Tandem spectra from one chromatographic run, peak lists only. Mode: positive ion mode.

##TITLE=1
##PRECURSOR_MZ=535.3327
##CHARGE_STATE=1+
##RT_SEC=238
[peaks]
81.0706 = 36 | 93.0703 = 30 | 95.0495 = 39
95.0859 = 40 | 99.0445 = 39 | 107.0859 = 48
109.0651 = 43 | 109.1014 = 39 | 119.0857 = 30
121.1013 = 33 | 123.0808 = 40 | 125.0961 = 65
133.1013 = 32 | 137.0597 = 77 | 149.0960 = 39
151.0748 = 30 | 153.0909 = 30 | 163.0750 = 34
227.1271 = 37 | 251.1255 = 31 | 309.1669 = 76
335.1855 = 30 | 379.2106 = 32 | 419.2455 = 48
477.2862 = 52 | 517.3151 = 53 | 519.3362 = 30
535.3285 = 1000

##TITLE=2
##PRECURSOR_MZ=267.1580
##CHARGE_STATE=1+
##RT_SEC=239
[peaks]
81.0704 = 322 | 85.0654 = 242 | 93.0704 = 343
95.0497 = 231 | 95.0860 = 410 | 97.0652 = 187
99.0445 = 445 | 99.0809 = 266 | 107.0858 = 345
109.0287 = 273 | 109.0651 = 299 | 109.1016 = 281
111.0807 = 269 | 119.0857 = 252 | 121.1013 = 314
123.0805 = 277 | 125.0961 = 269 | 133.1011 = 226
135.0805 = 204 | 137.0961 = 178 | 149.0960 = 222
151.1116 = 175 | 163.1117 = 194 | 191.1093 = 193
209.1172 = 379 | 231.1380 = 369 | 249.1481 = 368
267.1612 = 1000

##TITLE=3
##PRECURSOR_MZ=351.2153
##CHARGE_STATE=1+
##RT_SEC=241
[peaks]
76.0398 = 49 | 81.0705 = 76 | 85.0654 = 75
93.0704 = 110 | 95.0496 = 62 | 95.0860 = 132
99.0446 = 83 | 105.0703 = 55 | 107.0858 = 109
109.0652 = 71 | 109.1014 = 64 | 111.0808 = 49
113.0963 = 49 | 119.0856 = 61 | 123.0805 = 100
125.0962 = 78 | 133.1012 = 65 | 135.0807 = 63
135.1168 = 56 | 137.0960 = 58 | 147.1167 = 63
149.0961 = 57 | 151.1115 = 65 | 159.1167 = 49
163.1114 = 51 | 167.1064 = 48 | 333.2104 = 63
351.2142 = 1000

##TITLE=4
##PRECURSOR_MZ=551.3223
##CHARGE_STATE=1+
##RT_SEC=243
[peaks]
81.0705 = 94 | 93.0704 = 82 | 95.0498 = 87
95.0859 = 74 | 97.0651 = 94 | 99.0445 = 80
104.1073 = 114 | 107.0858 = 99 | 109.0653 = 94
109.1014 = 88 | 123.0438 = 72 | 123.0805 = 96
125.0962 = 174 | 133.1014 = 74 | 135.0821 = 72
137.0595 = 88 | 149.0978 = 68 | 165.0902 = 91
184.0732 = 223 | 191.1049 = 88 | 193.1210 = 68
249.1504 = 89 | 251.1250 = 86 | 309.1720 = 79
335.1821 = 224 | 393.2275 = 72 | 533.3124 = 106
551.3190 = 1000

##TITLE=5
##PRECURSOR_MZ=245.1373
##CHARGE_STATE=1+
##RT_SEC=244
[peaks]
79.0548 = 130 | 81.0705 = 150 | 83.0862 = 236
93.0703 = 109 | 95.0861 = 81 | 97.0663 = 66
97.1016 = 779 | 98.1060 = 64 | 105.0713 = 55
107.0859 = 288 | 109.0663 = 53 | 109.1015 = 114
115.0756 = 146 | 121.1025 = 71 | 124.0871 = 600
125.0962 = 1000 | 126.0994 = 118 | 131.0872 = 61
133.1030 = 52 | 135.0806 = 126 | 143.1082 = 61
145.1027 = 58 | 153.0909 = 94 | 163.1132 = 53
171.1015 = 161 | 189.1121 = 809 | 190.1183 = 78
227.1272 = 170

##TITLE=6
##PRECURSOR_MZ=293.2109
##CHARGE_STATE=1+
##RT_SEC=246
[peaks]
81.0704 = 562 | 93.0703 = 510 | 95.0496 = 826
95.0860 = 590 | 99.0445 = 475 | 99.0808 = 541
105.0703 = 390 | 107.0858 = 646 | 109.0651 = 341
109.1015 = 483 | 119.0856 = 432 | 121.1013 = 446
123.0806 = 501 | 125.0962 = 375 | 127.1119 = 471
133.1012 = 489 | 135.1168 = 305 | 137.0960 = 316
147.1168 = 388 | 149.0961 = 474 | 151.1117 = 1000
155.1064 = 311 | 159.1168 = 317 | 163.1116 = 476
165.1273 = 315 | 209.1171 = 770 | 275.2047 = 477
277.2202 = 319

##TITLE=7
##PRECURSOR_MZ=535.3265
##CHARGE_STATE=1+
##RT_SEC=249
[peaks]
81.0704 = 44 | 83.0498 = 37 | 93.0704 = 48
95.0496 = 44 | 95.0861 = 47 | 97.0651 = 37
99.0446 = 55 | 107.0859 = 85 | 109.0651 = 52
119.0857 = 34 | 123.0806 = 67 | 125.0962 = 89
133.1011 = 35 | 135.0800 = 37 | 137.0596 = 44
149.0961 = 41 | 165.0908 = 40 | 184.0721 = 36
193.1212 = 36 | 227.1264 = 39 | 251.1255 = 39
309.1700 = 50 | 335.1829 = 74 | 393.2254 = 59
419.2433 = 51 | 477.2820 = 83 | 517.3181 = 55
535.3280 = 1000

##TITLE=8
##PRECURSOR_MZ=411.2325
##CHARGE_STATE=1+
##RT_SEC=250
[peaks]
81.0704 = 105 | 85.0655 = 76 | 93.0704 = 141
95.0496 = 87 | 95.0859 = 150 | 97.0653 = 86
97.1017 = 97 | 99.0445 = 163 | 107.0858 = 149
109.0650 = 123 | 109.1015 = 136 | 119.0855 = 85
121.1027 = 122 | 123.0807 = 158 | 125.0962 = 176
127.1118 = 101 | 133.1013 = 88 | 135.0805 = 86
149.0960 = 100 | 151.1136 = 73 | 153.0929 = 82
155.1063 = 98 | 163.1117 = 86 | 183.1016 = 98
195.1025 = 84 | 223.1321 = 74 | 240.1591 = 203
411.2349 = 1000

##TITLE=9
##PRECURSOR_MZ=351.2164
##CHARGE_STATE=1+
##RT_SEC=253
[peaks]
79.0547 = 55 | 81.0704 = 124 | 85.0654 = 74
93.0703 = 156 | 95.0497 = 86 | 95.0860 = 150
97.0653 = 64 | 99.0444 = 115 | 105.0702 = 59
107.0858 = 153 | 109.0650 = 111 | 109.1016 = 114
111.0809 = 77 | 119.0857 = 91 | 121.1014 = 97
123.0807 = 113 | 125.0962 = 137 | 133.1011 = 92
135.0804 = 86 | 145.1012 = 70 | 147.1166 = 68
149.0962 = 80 | 151.1116 = 75 | 153.0909 = 60
165.0931 = 73 | 167.1066 = 70 | 333.2054 = 98
351.2141 = 1000

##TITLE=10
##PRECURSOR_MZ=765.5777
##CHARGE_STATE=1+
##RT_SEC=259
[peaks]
81.0341 = 22 | 184.0760 = 32 | 240.2321 = 1000
241.2354 = 161 | 343.2952 = 112 | 344.2983 = 22
365.2772 = 38

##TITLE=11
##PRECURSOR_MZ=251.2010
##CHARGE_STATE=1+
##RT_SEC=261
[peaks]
81.0705 = 1000 | 85.0653 = 536 | 93.0703 = 683
95.0496 = 299 | 95.0859 = 949 | 97.0288 = 630
97.0653 = 375 | 99.0445 = 379 | 99.0808 = 288
105.0702 = 396 | 107.0858 = 792 | 109.0651 = 380
109.1015 = 759 | 119.0857 = 420 | 121.1014 = 517
123.0807 = 354 | 133.1012 = 695 | 135.0803 = 312
135.1169 = 355 | 137.0961 = 340 | 145.1011 = 295
147.1167 = 388 | 151.1118 = 441 | 165.1273 = 297
233.1539 = 317 | 235.1329 = 559 | 235.1685 = 467
251.2040 = 721

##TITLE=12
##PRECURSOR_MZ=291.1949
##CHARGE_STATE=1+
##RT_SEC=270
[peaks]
81.0704 = 679 | 85.0653 = 468 | 93.0703 = 910
95.0496 = 481 | 95.0859 = 722 | 99.0445 = 571
99.0810 = 552 | 105.0702 = 503 | 107.0858 = 1000
109.0651 = 556 | 109.1015 = 636 | 119.0857 = 658
121.1013 = 705 | 123.0806 = 612 | 125.0962 = 718
131.0856 = 447 | 133.1012 = 747 | 135.0804 = 888
137.0960 = 526 | 145.1012 = 579 | 147.1167 = 542
149.0979 = 579 | 151.1118 = 652 | 163.1116 = 604
233.1534 = 466 | 242.2479 = 820 | 273.1848 = 755
275.2048 = 888

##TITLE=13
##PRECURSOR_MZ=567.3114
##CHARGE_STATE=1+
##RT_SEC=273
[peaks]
81.0705 = 551 | 83.0498 = 342 | 93.0705 = 471
95.0497 = 539 | 95.0860 = 665 | 97.0661 = 381
97.1016 = 521 | 99.0445 = 1000 | 107.0859 = 692
109.0652 = 531 | 109.1016 = 428 | 111.0809 = 478
119.0859 = 353 | 121.1014 = 484 | 123.0420 = 656
123.0808 = 695 | 125.0961 = 945 | 135.0804 = 433
137.0976 = 408 | 145.1014 = 395 | 149.0980 = 523
153.0909 = 357 | 165.0904 = 530 | 209.0780 = 504
227.1309 = 511 | 251.1250 = 441 | 335.1882 = 335
407.2109 = 372

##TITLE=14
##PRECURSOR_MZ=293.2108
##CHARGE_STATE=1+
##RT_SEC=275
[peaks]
79.0548 = 292 | 81.0705 = 445 | 83.0861 = 211
85.0654 = 219 | 93.0704 = 441 | 95.0497 = 399
95.0860 = 425 | 99.0444 = 219 | 99.0809 = 218
105.0703 = 353 | 107.0495 = 349 | 107.0859 = 654
109.1015 = 376 | 119.0858 = 373 | 121.1013 = 395
123.0807 = 274 | 125.0962 = 571 | 133.1013 = 373
135.0806 = 215 | 137.0961 = 354 | 145.1011 = 238
147.1168 = 328 | 149.0961 = 544 | 151.1118 = 437
159.1168 = 224 | 163.1117 = 251 | 275.2003 = 1000
276.2040 = 255

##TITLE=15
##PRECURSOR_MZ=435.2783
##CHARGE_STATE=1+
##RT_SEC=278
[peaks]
81.0705 = 127 | 93.0702 = 115 | 95.0495 = 72
95.0861 = 128 | 97.0650 = 69 | 99.0445 = 86
99.0809 = 57 | 105.0702 = 86 | 107.0859 = 143
109.0651 = 102 | 109.1015 = 125 | 111.0807 = 77
119.0858 = 76 | 121.1014 = 72 | 123.0805 = 78
125.0962 = 140 | 133.1012 = 82 | 135.0804 = 65
145.1019 = 63 | 147.1164 = 67 | 149.0959 = 87
151.1121 = 59 | 153.0907 = 60 | 163.1123 = 61
167.1065 = 62 | 227.1274 = 65 | 377.2294 = 59
435.2766 = 1000

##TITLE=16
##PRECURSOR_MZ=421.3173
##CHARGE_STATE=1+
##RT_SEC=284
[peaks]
81.0705 = 38 | 93.0703 = 34 | 95.0859 = 37
99.0446 = 25 | 105.0701 = 21 | 107.0859 = 37
109.0650 = 30 | 109.1016 = 46 | 119.0872 = 23
123.0821 = 23 | 125.0962 = 24 | 133.1011 = 23
135.0806 = 23 | 149.0962 = 27 | 195.0996 = 29
240.2319 = 119 | 251.1250 = 27 | 293.1902 = 37
302.1862 = 59 | 376.2591 = 1000 | 377.2624 = 318
378.2657 = 25 | 394.2693 = 26 | 421.3227 = 31

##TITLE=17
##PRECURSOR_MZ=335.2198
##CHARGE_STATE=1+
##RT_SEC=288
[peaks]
81.0713 = 77 | 85.0654 = 56 | 93.0714 = 75
95.0506 = 41 | 95.0859 = 88 | 99.0445 = 40
99.0809 = 57 | 105.0714 = 40 | 107.0859 = 77
109.0652 = 61 | 109.1015 = 55 | 111.0809 = 44
119.0873 = 68 | 121.0665 = 38 | 121.1015 = 68
123.0805 = 57 | 125.0964 = 72 | 133.1014 = 44
135.0824 = 39 | 145.1013 = 44 | 147.1167 = 36
149.0980 = 51 | 151.1117 = 56 | 163.1118 = 35
177.0934 = 49 | 275.1635 = 38 | 317.2162 = 43
335.2190 = 1000

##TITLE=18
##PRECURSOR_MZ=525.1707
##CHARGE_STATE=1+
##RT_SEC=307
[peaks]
79.0556 = 340 | 81.0705 = 646 | 83.0861 = 454
93.0703 = 605 | 95.0497 = 415 | 95.0860 = 823
97.0664 = 381 | 97.1016 = 504 | 99.0456 = 610
107.0859 = 957 | 109.0650 = 417 | 109.1015 = 853
111.0807 = 465 | 119.0859 = 513 | 121.1014 = 520
123.0821 = 462 | 125.0962 = 1000 | 127.1118 = 464
133.1013 = 444 | 135.1169 = 325 | 137.0961 = 354
145.1012 = 340 | 149.0982 = 442 | 151.1138 = 324
153.0930 = 335 | 155.1068 = 349 | 163.1118 = 352
199.1723 = 786

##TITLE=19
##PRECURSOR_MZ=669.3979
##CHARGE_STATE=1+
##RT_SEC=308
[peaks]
81.0705 = 752 | 83.0861 = 436 | 89.0602 = 620
93.0703 = 585 | 95.0496 = 470 | 95.0860 = 1000
97.1017 = 483 | 99.0445 = 461 | 105.0714 = 396
107.0859 = 945 | 109.0663 = 447 | 109.1015 = 847
119.0858 = 462 | 121.1014 = 700 | 123.0805 = 508
125.0962 = 824 | 133.1013 = 532 | 135.0806 = 476
135.1185 = 443 | 145.1012 = 410 | 147.1169 = 396
149.0961 = 584 | 151.1117 = 523 | 153.0930 = 387
163.1117 = 429 | 167.1066 = 484 | 189.1144 = 422
227.1308 = 556

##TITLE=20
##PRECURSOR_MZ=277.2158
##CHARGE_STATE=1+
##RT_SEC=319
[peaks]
79.0548 = 443 | 81.0340 = 296 | 81.0704 = 1000
83.0497 = 164 | 83.0861 = 183 | 91.0556 = 295
93.0703 = 839 | 95.0495 = 347 | 95.0859 = 832
99.0808 = 232 | 105.0702 = 354 | 107.0858 = 588
109.0650 = 183 | 109.1014 = 441 | 119.0857 = 282
121.1013 = 476 | 123.1169 = 195 | 125.0977 = 161
133.1012 = 335 | 135.1168 = 462 | 147.1168 = 263
149.0233 = 230 | 149.1324 = 218 | 151.1117 = 551
161.1323 = 258 | 165.1272 = 151 | 179.1429 = 364
235.1691 = 191

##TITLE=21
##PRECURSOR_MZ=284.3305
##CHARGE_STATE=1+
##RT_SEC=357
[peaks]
240.2319 = 9 | 284.3305 = 1000

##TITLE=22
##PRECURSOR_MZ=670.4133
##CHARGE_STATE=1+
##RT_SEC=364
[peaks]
89.0602 = 57 | 133.0859 = 29 | 545.4020 = 1000
546.4053 = 360 | 547.4077 = 52 | 589.4282 = 202
590.4314 = 168 | 591.4333 = 45

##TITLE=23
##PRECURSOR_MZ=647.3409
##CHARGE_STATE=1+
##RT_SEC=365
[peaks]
83.0868 = 7 | 85.0774 = 34 | 85.1026 = 27
89.0602 = 116 | 95.0868 = 10 | 97.1024 = 9
110.0727 = 8 | 112.0887 = 23 | 117.0925 = 19
133.0876 = 88 | 142.9392 = 8 | 177.1127 = 31
239.0889 = 7 | 283.1784 = 9 | 285.2826 = 19
327.2046 = 13 | 329.3097 = 18 | 413.3307 = 27
457.3505 = 35 | 479.4015 = 19 | 523.4193 = 85
524.4517 = 83 | 527.3913 = 121 | 528.3952 = 53
568.3962 = 15 | 568.4777 = 240 | 569.4819 = 41
647.3406 = 1000

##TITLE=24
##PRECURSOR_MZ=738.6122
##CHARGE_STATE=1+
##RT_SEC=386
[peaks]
85.0771 = 41 | 87.0450 = 34 | 89.0604 = 141
101.0608 = 26 | 103.0766 = 25 | 109.1023 = 23
110.0721 = 22 | 115.0770 = 82 | 117.0927 = 104
133.0870 = 43 | 145.1242 = 1000 | 146.1270 = 43
214.0656 = 21 | 447.3543 = 102

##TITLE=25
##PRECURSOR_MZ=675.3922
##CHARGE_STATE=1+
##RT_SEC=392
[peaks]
98.9856 = 221 | 112.0881 = 35 | 117.0920 = 35
146.9335 = 168 | 226.8783 = 45 | 226.8996 = 1000
228.9001 = 43 | 485.3886 = 38

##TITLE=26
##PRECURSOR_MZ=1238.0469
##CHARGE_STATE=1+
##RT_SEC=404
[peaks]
339.2946 = 47 | 617.5113 = 584 | 618.5138 = 200
643.5271 = 1000 | 644.5296 = 448

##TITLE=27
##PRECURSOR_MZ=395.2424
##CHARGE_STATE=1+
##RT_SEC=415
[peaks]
89.0608 = 66 | 91.8573 = 31 | 109.1024 = 35
159.1193 = 34 | 174.9919 = 37 | 195.1242 = 38
206.1200 = 62 | 289.7863 = 31 | 303.2342 = 57
349.1950 = 79 | 349.2407 = 340 | 350.2426 = 108
395.2405 = 1000

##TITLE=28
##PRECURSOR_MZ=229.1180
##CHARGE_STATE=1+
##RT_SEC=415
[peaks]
81.0460 = 79 | 95.0618 = 76 | 95.0869 = 74
106.0404 = 209 | 109.0771 = 65 | 110.0729 = 116
122.0732 = 120 | 134.0728 = 99 | 136.0885 = 75
146.0730 = 105 | 147.0683 = 679 | 147.0807 = 182
148.0753 = 79 | 148.0887 = 247 | 149.0839 = 169
161.0843 = 119 | 163.1000 = 88 | 165.0106 = 113
173.0845 = 78 | 175.1004 = 74 | 187.1006 = 376
188.0939 = 216 | 188.1082 = 1000 | 189.1137 = 240
202.1119 = 94 | 206.1062 = 78 | 211.1284 = 61
212.0945 = 67

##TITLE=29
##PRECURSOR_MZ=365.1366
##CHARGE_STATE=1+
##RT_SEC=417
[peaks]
85.0772 = 42 | 110.0722 = 38 | 175.9877 = 33
225.2094 = 30 | 240.9304 = 29 | 303.2334 = 53
365.1359 = 1000

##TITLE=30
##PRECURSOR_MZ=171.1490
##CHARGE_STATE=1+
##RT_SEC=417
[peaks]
83.0611 = 79 | 83.0871 = 92 | 85.0408 = 32
85.0776 = 99 | 86.0615 = 45 | 89.0725 = 491
90.0228 = 40 | 91.0307 = 237 | 97.0777 = 44
98.0729 = 60 | 100.1138 = 72 | 105.0464 = 47
110.0732 = 38 | 111.0935 = 175 | 112.0772 = 48
112.0889 = 59 | 113.1090 = 95 | 124.0887 = 60
126.1044 = 104 | 130.0418 = 46 | 130.0630 = 1000
131.0662 = 44 | 132.0576 = 298 | 146.0735 = 92
150.0681 = 61 | 154.1000 = 40 | 154.1362 = 143
171.1518 = 700

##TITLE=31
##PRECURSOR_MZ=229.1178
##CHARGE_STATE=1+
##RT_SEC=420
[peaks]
95.0870 = 95 | 106.0403 = 188 | 107.0618 = 112
110.0728 = 170 | 120.0571 = 93 | 122.0730 = 138
130.9680 = 99 | 136.0885 = 91 | 146.0731 = 130
147.0683 = 630 | 147.0806 = 197 | 148.0751 = 87
148.0887 = 331 | 149.0719 = 100 | 149.0841 = 236
161.0842 = 116 | 163.0999 = 105 | 165.0108 = 138
173.0844 = 126 | 187.0978 = 517 | 188.0941 = 274
188.1082 = 1000 | 189.1146 = 308 | 190.1112 = 106
202.1120 = 131 | 211.1304 = 108 | 214.1117 = 90
229.1194 = 550

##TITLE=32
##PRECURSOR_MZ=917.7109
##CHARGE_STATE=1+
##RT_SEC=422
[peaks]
81.0711 = 61 | 83.0863 = 58 | 87.0452 = 64
89.0606 = 99 | 95.0866 = 61 | 115.0764 = 48
133.0875 = 62 | 147.0485 = 58 | 207.1027 = 59
309.2815 = 86 | 429.2313 = 79 | 437.0631 = 57
501.3617 = 115 | 510.2146 = 55 | 673.4813 = 65
685.4622 = 1000 | 686.4704 = 357 | 755.6137 = 58
787.5842 = 246 | 788.5847 = 251 | 797.5990 = 88
815.6174 = 319 | 816.6146 = 114 | 917.7149 = 235

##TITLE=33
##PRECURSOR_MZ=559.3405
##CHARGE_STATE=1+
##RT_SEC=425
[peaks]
117.0921 = 22 | 127.0226 = 45 | 128.9246 = 68
149.0977 = 44 | 183.0857 = 39 | 204.9569 = 87
222.9645 = 694 | 223.9702 = 61 | 254.2875 = 39
261.0201 = 23 | 279.0269 = 1000 | 280.0351 = 136
281.0285 = 58 | 335.0896 = 169 | 336.0971 = 21

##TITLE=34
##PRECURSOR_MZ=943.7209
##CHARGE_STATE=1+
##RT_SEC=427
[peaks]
81.0711 = 92 | 89.0606 = 81 | 95.0866 = 136
109.1021 = 95 | 117.0923 = 121 | 121.1022 = 106
181.0497 = 139 | 207.1009 = 216 | 253.0698 = 79
319.2279 = 105 | 377.2709 = 109 | 429.2322 = 271
449.2937 = 99 | 462.3697 = 105 | 527.3820 = 346
711.4828 = 1000 | 712.4799 = 606 | 713.4985 = 222
727.4825 = 109 | 728.4933 = 96 | 795.5799 = 101
813.5836 = 553 | 814.6041 = 389 | 815.6112 = 87
841.6208 = 456 | 842.6333 = 312 | 855.6518 = 259
943.7339 = 319

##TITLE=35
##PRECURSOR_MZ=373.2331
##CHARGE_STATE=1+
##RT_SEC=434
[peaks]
90.9771 = 773 | 135.1167 = 31 | 173.1965 = 34
222.7932 = 29 | 327.2268 = 1000 | 328.2306 = 274
370.3282 = 32 | 373.2375 = 313

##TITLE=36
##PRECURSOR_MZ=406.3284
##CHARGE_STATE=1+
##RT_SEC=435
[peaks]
89.0612 = 113 | 135.0042 = 155 | 211.0760 = 69
211.1794 = 71 | 227.1853 = 74 | 269.0437 = 305
360.3233 = 754 | 361.3318 = 304 | 406.3289 = 1000

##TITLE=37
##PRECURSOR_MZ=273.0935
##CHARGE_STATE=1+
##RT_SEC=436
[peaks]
95.0619 = 28 | 97.0776 = 31 | 110.0724 = 34
112.0882 = 34 | 122.0722 = 20 | 124.0885 = 60
136.0878 = 25 | 137.0835 = 22 | 146.9993 = 21
147.0681 = 20 | 148.0883 = 27 | 149.0843 = 20
150.1044 = 76 | 151.0995 = 26 | 161.0841 = 23
164.0950 = 19 | 165.0111 = 63 | 165.1149 = 26
174.0108 = 67 | 175.0985 = 20 | 176.0084 = 27
177.1147 = 19 | 190.1115 = 20 | 201.1660 = 29
203.1453 = 20 | 232.0715 = 23 | 233.0785 = 34
273.0942 = 1000

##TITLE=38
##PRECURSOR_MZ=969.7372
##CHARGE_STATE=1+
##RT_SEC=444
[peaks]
81.0710 = 142 | 83.0867 = 162 | 93.0715 = 177
95.0868 = 94 | 207.0990 = 309 | 335.2252 = 195
445.2627 = 213 | 527.3696 = 362 | 528.3818 = 200
557.3514 = 94 | 669.4832 = 171 | 670.4808 = 90
687.4850 = 366 | 699.4966 = 177 | 727.5115 = 1000
728.5145 = 464 | 739.5282 = 97 | 751.5124 = 527
752.5313 = 267 | 821.6042 = 219 | 822.6046 = 142
839.5986 = 806 | 840.6052 = 406 | 841.6152 = 315
842.6368 = 218 | 881.6441 = 530 | 882.6561 = 308
969.7488 = 175

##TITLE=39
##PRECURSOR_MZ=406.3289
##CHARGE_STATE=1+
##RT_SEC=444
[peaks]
135.0040 = 103 | 203.0674 = 49 | 269.0440 = 91
333.2337 = 58 | 360.3228 = 751 | 361.3333 = 190
406.3287 = 1000

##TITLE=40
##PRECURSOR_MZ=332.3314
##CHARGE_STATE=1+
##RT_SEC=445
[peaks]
80.9491 = 25 | 85.0662 = 20 | 90.9780 = 32
91.0557 = 332 | 105.0351 = 21 | 119.0869 = 21
128.9546 = 28 | 129.9888 = 42 | 149.0596 = 370
240.2686 = 239 | 241.2747 = 43 | 256.9909 = 20
292.9936 = 21 | 311.2034 = 20 | 332.3309 = 1000

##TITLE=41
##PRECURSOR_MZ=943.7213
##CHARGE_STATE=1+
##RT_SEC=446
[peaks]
83.0863 = 76 | 89.0608 = 198 | 117.0923 = 71
133.0876 = 54 | 195.8211 = 64 | 207.1016 = 115
309.2861 = 76 | 311.2971 = 79 | 319.2277 = 61
445.2632 = 122 | 447.3502 = 69 | 449.2973 = 64
461.3634 = 75 | 501.3621 = 245 | 515.6279 = 61
517.3934 = 70 | 573.3795 = 81 | 644.4689 = 70
645.8839 = 53 | 683.4930 = 69 | 701.4968 = 1000
702.4976 = 366 | 813.5916 = 95 | 814.6075 = 77
815.6024 = 417 | 816.6194 = 249 | 862.8557 = 72
943.7317 = 221

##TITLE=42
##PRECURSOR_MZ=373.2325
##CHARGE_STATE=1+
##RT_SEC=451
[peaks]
90.9771 = 622 | 159.9926 = 30 | 173.9937 = 31
327.1920 = 63 | 327.2264 = 1000 | 328.2300 = 238
373.2345 = 217

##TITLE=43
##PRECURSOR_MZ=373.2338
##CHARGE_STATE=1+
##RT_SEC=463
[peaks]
80.9486 = 191 | 90.9771 = 858 | 140.9598 = 30
267.7221 = 30 | 327.2268 = 1000 | 328.2368 = 242
329.2437 = 27 | 370.7202 = 29 | 373.2358 = 291

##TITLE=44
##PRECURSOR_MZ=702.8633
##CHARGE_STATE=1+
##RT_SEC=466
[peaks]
80.9492 = 23 | 90.9781 = 370 | 158.9640 = 484
226.9513 = 1000 | 227.9551 = 34 | 294.9384 = 64
362.9260 = 201 | 430.9132 = 51

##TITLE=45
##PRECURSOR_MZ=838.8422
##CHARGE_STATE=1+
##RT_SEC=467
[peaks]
80.9490 = 119 | 81.0349 = 98 | 87.0450 = 53
89.0608 = 85 | 90.9780 = 430 | 95.0875 = 64
122.0038 = 55 | 133.0876 = 47 | 158.9640 = 515
162.8273 = 50 | 184.0757 = 69 | 192.9153 = 53
216.9247 = 81 | 221.1798 = 50 | 226.9512 = 1000
286.9939 = 86 | 294.9411 = 70 | 296.8708 = 54
311.2955 = 54 | 362.9315 = 287 | 430.8597 = 50
430.9177 = 80 | 537.7983 = 60 | 638.3418 = 59
731.7184 = 68 | 806.0626 = 91 | 810.7064 = 56
810.8868 = 82

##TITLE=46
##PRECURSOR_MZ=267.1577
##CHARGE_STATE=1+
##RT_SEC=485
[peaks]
81.0708 = 32 | 95.0867 = 34 | 99.0455 = 115
109.0658 = 38 | 110.0064 = 30 | 139.0760 = 34
149.0978 = 29 | 174.9012 = 33 | 188.8986 = 55
191.1087 = 60 | 192.9131 = 60 | 203.2534 = 32
207.1401 = 32 | 209.1203 = 123 | 216.8911 = 506
217.8942 = 44 | 220.8878 = 48 | 220.9098 = 244
226.8773 = 31 | 231.1410 = 39 | 234.9051 = 292
238.9183 = 39 | 243.8931 = 43 | 244.8858 = 1000
245.8916 = 162 | 249.1497 = 46 | 267.1569 = 521

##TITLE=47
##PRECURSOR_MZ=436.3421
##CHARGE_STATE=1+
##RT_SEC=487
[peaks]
133.8346 = 28 | 149.0233 = 1000 | 150.0288 = 143
167.0364 = 187 | 248.9064 = 33 | 266.9155 = 48
299.8582 = 31 | 363.2279 = 38 | 393.4478 = 28

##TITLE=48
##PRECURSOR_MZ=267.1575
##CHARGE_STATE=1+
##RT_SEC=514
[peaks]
81.0711 = 44 | 85.0666 = 39 | 93.0710 = 43
95.0866 = 71 | 97.1023 = 43 | 99.0456 = 134
107.0870 = 49 | 109.0659 = 70 | 121.1025 = 43
123.0818 = 41 | 136.0632 = 46 | 141.0939 = 41
173.0979 = 59 | 173.2207 = 36 | 177.1282 = 35
209.1195 = 154 | 216.8944 = 439 | 217.8939 = 43
220.9058 = 44 | 234.9011 = 324 | 244.8857 = 1000
245.0508 = 43 | 245.8897 = 74 | 249.1516 = 43
262.9012 = 35 | 267.1564 = 876

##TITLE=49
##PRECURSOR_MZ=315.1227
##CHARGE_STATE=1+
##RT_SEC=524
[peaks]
102.0930 = 21 | 105.0350 = 180 | 149.0597 = 1000
150.0632 = 142

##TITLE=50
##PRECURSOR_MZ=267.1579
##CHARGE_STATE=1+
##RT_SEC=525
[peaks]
89.0607 = 53 | 95.0502 = 54 | 99.0454 = 103
107.0866 = 66 | 121.0660 = 52 | 127.0763 = 49
153.0934 = 59 | 160.9346 = 51 | 191.1093 = 74
209.1192 = 108 | 216.8914 = 494 | 220.9080 = 76
231.1411 = 88 | 234.9055 = 304 | 243.8943 = 46
244.8860 = 1000 | 245.8893 = 77 | 249.1510 = 208
267.1614 = 815

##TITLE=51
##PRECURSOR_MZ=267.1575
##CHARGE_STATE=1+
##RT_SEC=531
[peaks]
77.9476 = 39 | 84.0586 = 42 | 84.0637 = 35
95.0866 = 64 | 99.0451 = 96 | 109.0662 = 67
121.1022 = 43 | 125.0608 = 42 | 136.0635 = 53
159.1169 = 42 | 163.9489 = 50 | 188.8986 = 43
191.1096 = 47 | 209.1184 = 64 | 216.8913 = 465
221.8320 = 44 | 231.1390 = 54 | 234.8726 = 40
234.8820 = 39 | 234.9052 = 236 | 244.8859 = 729
245.0483 = 70 | 245.8899 = 101 | 249.1508 = 49
267.1565 = 1000

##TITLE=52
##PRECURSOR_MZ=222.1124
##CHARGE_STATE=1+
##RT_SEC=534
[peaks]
89.0609 = 63 | 91.0553 = 108 | 107.0866 = 76
113.9653 = 336 | 119.0493 = 368 | 123.0822 = 61
131.9754 = 88 | 132.9601 = 151 | 135.0450 = 82
137.9655 = 90 | 141.9589 = 300 | 149.0250 = 57
155.9747 = 1000 | 156.9847 = 401 | 159.9472 = 79
159.9692 = 290 | 163.0413 = 206 | 163.1132 = 86
165.0563 = 91 | 174.9960 = 185 | 177.9567 = 605
178.1250 = 314 | 182.9635 = 94 | 184.0743 = 65
200.0000 = 82 | 200.0183 = 76 | 200.9722 = 920
222.1160 = 925

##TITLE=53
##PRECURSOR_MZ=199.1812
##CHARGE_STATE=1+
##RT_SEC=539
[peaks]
83.0866 = 79 | 88.9698 = 133 | 93.0712 = 52
95.0505 = 141 | 97.0660 = 45 | 100.0772 = 233
107.0868 = 38 | 107.9515 = 71 | 113.9650 = 88
114.9731 = 106 | 125.0041 = 110 | 125.9629 = 101
128.9508 = 1000 | 131.9748 = 63 | 135.9454 = 380
140.0469 = 276 | 146.9613 = 760 | 153.9561 = 242
155.0721 = 94 | 155.9768 = 223 | 156.9841 = 53
158.9636 = 423 | 169.0508 = 45 | 176.9834 = 148
177.9563 = 178 | 181.0884 = 83 | 194.9433 = 420
199.1805 = 389

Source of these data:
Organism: Homo sapiens
MS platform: Q Exactive
Preparation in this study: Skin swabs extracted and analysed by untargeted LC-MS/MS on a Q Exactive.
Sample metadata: material: skin swab
Data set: MS Person Group 2
Accession: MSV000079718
